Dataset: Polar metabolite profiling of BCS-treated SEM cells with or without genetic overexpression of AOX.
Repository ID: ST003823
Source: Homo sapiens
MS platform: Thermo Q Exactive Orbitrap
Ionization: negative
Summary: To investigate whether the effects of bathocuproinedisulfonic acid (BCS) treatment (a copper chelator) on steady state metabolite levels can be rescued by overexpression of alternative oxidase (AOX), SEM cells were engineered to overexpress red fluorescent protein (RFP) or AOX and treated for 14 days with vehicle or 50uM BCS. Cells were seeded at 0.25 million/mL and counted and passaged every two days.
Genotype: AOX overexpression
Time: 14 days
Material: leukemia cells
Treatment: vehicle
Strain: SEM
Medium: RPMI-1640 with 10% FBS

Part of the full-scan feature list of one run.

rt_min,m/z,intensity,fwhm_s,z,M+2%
2.96,113.024,7.6e4,29,-,-
2.96,291.160,7.4e4,5,-,-
2.96,223.134,7.3e4,14,-,-
2.96,102.056,5.7e4,15,-,-
2.96,145.123,5.5e4,18,-,-
2.99,135.945,2.2e5,97,-,-
2.99,137.036,1.6e5,84,-,-
2.99,261.150,1.5e5,11,-,-
2.99,123.902,1.3e5,21,-,-
2.99,123.008,1.1e5,15,-,-
2.99,137.997,1.1e5,38,-,-
2.99,133.087,9.7e4,18,-,-
2.99,311.915,8.0e4,12,-,-
2.99,100.040,7.8e4,8,-,-
2.99,173.018,7.7e4,18,-,-
3.01,148.023,2.2e5,72,-,-
3.01,150.998,1.3e5,15,-,-
3.01,533.992,1.1e5,9,-,-
3.01,170.991,9.6e4,24,-,-
3.01,225.981,9.3e4,17,-,-
3.01,297.244,8.0e4,5,-,-
3.01,138.990,7.4e4,23,-,-
3.01,143.035,6.7e4,8,-,-
3.01,371.017,6.4e4,18,1,-
3.01,86.025,5.9e4,12,-,-
3.03,446.907,6.9e4,54,-,-
3.03,446.920,6.4e4,21,-,-
3.04,366.970,5.6e5,26,-,-
3.04,353.049,5.3e5,13,-,-
3.04,166.985,3.5e5,78,-,-
3.04,149.994,3.1e5,71,-,-
3.04,151.001,1.3e5,15,-,-
3.04,149.003,1.3e5,12,-,-
3.04,179.005,1.2e5,14,-,-
3.04,114.936,8.7e4,8,-,-
3.04,173.118,7.0e4,14,-,-
3.04,155.108,6.9e4,12,-,-
3.04,223.070,5.6e4,12,-,-
3.06,397.947,2.8e5,25,-,-
3.06,128.035,1.8e5,100,-,-
3.06,224.986,1.6e5,43,-,-
3.06,492.876,1.4e5,32,-,-
3.06,114.019,8.2e4,27,-,-
3.06,179.976,8.0e4,12,-,-
3.06,137.941,7.6e4,45,-,-
3.06,416.011,5.9e4,11,-,-
3.06,221.155,5.6e4,5,-,-
3.06,462.994,5.4e4,6,-,-
3.09,154.963,8.1e5,11,-,-
3.09,178.984,5.3e5,20,-,-
3.09,407.002,3.0e5,23,1,-
3.09,179.055,2.2e5,15,-,-
3.09,149.042,1.4e5,17,-,-
3.09,180.999,1.2e5,8,-,-
3.09,115.004,7.5e4,20,-,-
3.09,153.092,7.0e4,15,-,-
3.09,187.061,6.2e4,14,-,-
3.09,450.970,5.2e4,30,-,-
3.12,480.891,1.6e5,18,-,-
3.12,130.017,1.2e5,39,-,-
3.12,354.053,1.1e5,14,-,-
3.12,742.955,1.1e5,14,-,-
3.12,348.978,1.0e5,8,2,-
3.12,521.992,8.5e4,15,-,-
3.12,163.985,7.4e4,47,-,-
3.12,346.980,6.9e4,23,-,-
3.12,154.087,6.9e4,18,-,-
3.12,161.036,5.7e4,15,-,-
3.14,415.007,1.8e5,25,-,-
3.14,179.058,1.4e5,6,-,-
3.14,93.019,9.2e4,20,-,-
3.14,127.040,7.8e4,24,-,-
3.14,192.012,7.2e4,8,-,-
3.14,169.123,6.8e4,6,-,-
3.14,121.041,6.5e4,12,-,-
3.14,229.145,5.5e4,14,-,-
3.14,399.943,5.2e4,12,-,-
3.17,115.076,8.8e5,60,-,-
3.17,178.929,2.2e5,12,-,-
3.17,148.946,1.4e5,15,-,-
3.17,100.986,8.7e4,11,-,-
3.17,213.150,7.8e4,9,-,-
3.17,227.129,7.8e4,5,-,-
3.17,96.999,7.3e4,8,-,-
3.17,239.140,5.9e4,5,-,-
3.17,167.038,5.8e4,6,-,-
3.17,139.994,5.5e4,6,-,-
3.17,182.988,5.3e4,6,-,-
3.19,153.992,2.3e5,11,-,-
3.19,223.980,1.5e5,56,-,-
3.19,118.041,1.0e5,17,-,-
3.19,151.998,6.9e4,6,-,-
3.19,182.010,6.3e4,14,-,-
3.19,224.028,5.9e4,5,-,-
3.19,243.160,5.5e4,6,-,-
3.22,149.002,1.2e5,7,-,-
3.22,265.163,5.8e4,5,-,-
3.24,672.910,9.9e4,21,-,-
3.24,694.894,7.4e4,13,-,-
3.24,186.114,2.8e5,35,-,-
3.24,185.112,1.3e5,84,-,-
3.24,149.009,1.2e5,9,-,-
3.24,151.001,1.1e5,19,-,-
3.24,236.105,9.3e4,6,-,-
3.24,226.181,8.1e4,6,-,-
3.24,211.134,6.4e4,12,-,-
3.24,229.986,5.4e4,3,-,-
3.26,238.072,6.4e4,6,-,-
3.27,490.881,7.6e5,36,1,-
3.27,378.988,5.6e5,19,-,-
3.27,204.981,2.3e5,15,-,-
3.27,179.003,2.0e5,23,-,-
3.27,151.005,1.6e5,41,-,-
3.27,121.983,1.3e5,51,-,-
3.27,96.977,1.1e5,53,-,-
3.27,291.982,1.0e5,4,-,-
3.27,288.015,6.0e4,4,-,-
3.29,396.998,1.0e6,36,-,-
3.29,290.979,3.7e5,21,-,-
3.29,114.968,2.9e5,7,-,-
3.29,400.949,1.2e5,7,-,-
3.29,154.087,8.3e4,6,-,-
3.29,257.030,6.1e4,11,-,-
3.29,431.030,5.8e4,63,-,-
3.29,450.916,5.6e4,7,-,-
3.31,458.842,9.0e4,16,-,-
3.32,379.991,1.1e5,17,-,-
3.32,287.997,1.0e5,18,-,-
3.32,170.028,8.4e4,9,-,-
3.32,229.144,6.1e4,4,-,-
3.34,167.994,4.5e5,16,-,-
3.34,379.007,2.4e5,9,-,-
3.34,299.044,1.1e5,4,-,-
3.34,248.080,9.6e4,10,-,-
3.34,125.997,9.4e4,7,-,-
3.34,116.080,9.3e4,10,-,-
3.34,225.981,9.0e4,9,-,-
3.36,322.981,1.7e5,11,-,-
3.36,404.930,1.4e5,22,-,-
3.36,458.857,7.3e4,16,-,-
3.37,412.956,8.1e5,17,-,-
3.37,170.009,6.7e5,16,-,-
3.37,135.030,5.9e5,15,-,-
3.37,178.984,4.6e5,24,-,-
3.37,383.966,2.8e5,14,-,-
3.37,398.002,2.4e5,24,-,-
3.37,153.988,1.6e5,7,-,-
3.37,122.025,1.6e5,24,-,-
3.37,148.946,1.3e5,7,-,-
3.37,186.965,1.3e5,6,-,-
3.37,135.971,1.2e5,6,-,-
3.37,96.970,1.1e5,27,-,-
3.37,584.910,9.9e4,4,-,-
3.37,554.933,6.6e4,6,-,-
3.38,392.986,1.9e5,30,-,-
3.39,151.963,6.7e5,25,-,-
3.39,552.934,3.9e5,10,1,-
3.39,161.009,2.8e5,24,-,-
3.39,85.029,2.1e5,46,-,-
3.39,413.960,1.9e5,15,-,-
3.39,71.014,1.7e5,15,-,-
3.41,191.020,2.5e5,22,-,-
3.41,179.003,2.0e5,9,-,-
3.41,190.970,1.7e5,9,-,-
3.41,426.693,1.4e5,3,-,-
3.41,414.919,1.2e5,22,-,-
3.41,88.004,1.0e5,7,-,-
3.41,138.990,9.6e4,9,-,-
3.41,449.922,7.9e4,10,-,-
3.44,274.984,7.9e5,26,-,-
3.44,461.907,5.6e5,30,-,-
3.44,122.007,4.8e5,21,-,-
3.44,448.920,3.3e5,22,-,-
3.44,886.859,3.0e5,16,-,-
3.44,179.056,2.1e5,13,-,-
3.44,153.987,2.1e5,12,-,-
3.44,878.866,1.8e5,15,-,-
3.44,98.025,1.4e5,19,-,-
3.44,908.840,1.2e5,18,-,-
3.44,262.962,7.2e4,4,-,-
3.46,152.983,2.7e5,6,-,-
3.46,106.995,2.1e5,9,-,-
3.46,187.948,1.2e5,9,-,-
3.46,269.212,9.6e4,4,-,-
3.46,224.986,8.0e4,3,-,-
3.46,368.974,6.4e4,12,-,-
3.48,371.066,1.8e5,33,-,-
3.48,458.976,9.6e4,21,-,-
3.48,341.957,6.5e4,13,-,-
3.49,281.248,6.7e5,3,-,-
3.49,212.965,3.1e5,16,-,-
3.49,149.001,3.0e5,12,-,-
3.49,279.233,2.7e5,4,-,-
3.49,167.958,1.8e5,15,-,-
3.49,169.008,1.8e5,16,-,-
3.49,171.961,1.4e5,6,-,-
3.49,173.082,1.3e5,93,-,-
3.51,428.000,1.2e5,9,-,-
3.51,165.041,9.1e5,28,-,-
3.51,876.869,4.7e5,16,1,-
